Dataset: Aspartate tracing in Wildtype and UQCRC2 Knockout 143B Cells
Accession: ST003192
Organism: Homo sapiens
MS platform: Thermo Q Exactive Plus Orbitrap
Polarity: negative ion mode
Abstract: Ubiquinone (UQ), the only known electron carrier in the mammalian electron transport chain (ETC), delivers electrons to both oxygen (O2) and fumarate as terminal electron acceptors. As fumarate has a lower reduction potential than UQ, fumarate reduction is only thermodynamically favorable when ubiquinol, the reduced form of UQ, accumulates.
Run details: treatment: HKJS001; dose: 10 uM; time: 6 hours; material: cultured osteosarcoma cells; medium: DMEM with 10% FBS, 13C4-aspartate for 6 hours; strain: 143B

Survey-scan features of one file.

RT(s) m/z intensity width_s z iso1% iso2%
714 206.046 2.4e4 19 - - -
714 122.043 2.3e4 15 - - -
715 136.948 1.6e5 128 - - -
715 99.924 1.5e5 6 - - -
715 157.115 6.0e4 12 - - -
715 177.902 3.9e4 39 - - -
715 214.926 2.5e4 19 - - -
715 132.899 2.4e4 6 - - -
717 91.021 2.4e5 7 - - -
717 137.890 2.6e4 16 - - -
717 172.097 2.5e4 7 - - -
720 105.054 2.5e4 9 - - -
721 198.923 3.3e4 20 - - -
721 179.055 2.8e4 16 - - -
723 157.128 5.7e4 10 - - -
723 154.964 2.3e4 12 - - -
724 116.070 2.5e5 29 - - -
724 145.050 1.5e5 9 - - -
724 83.024 1.4e5 6 - - -
724 121.051 7.6e4 7 - - -
724 125.899 7.4e4 7 - - -
724 521.983 6.6e4 22 1 14 -
724 124.050 5.8e4 10 - - -
724 217.853 4.5e4 41 - - -
724 127.013 3.9e4 53 - - -
724 82.040 3.5e4 22 - - -
724 84.008 3.4e4 104 - - -
724 187.061 3.4e4 7 - - -
724 133.086 3.1e4 22 - - -
724 152.070 2.7e4 10 - - -
724 76.990 2.6e4 15 - - -
724 102.063 2.4e4 7 - - -
724 186.157 2.4e4 16 - - -
725 216.915 5.1e4 66 - - -
725 196.928 4.2e4 76 - - -
725 156.907 2.8e4 16 - - -
725 138.946 2.4e4 18 - - -
726 579.026 7.0e4 16 - - -
727 216.853 1.9e5 39 - - -
727 125.899 4.5e4 4 - - -
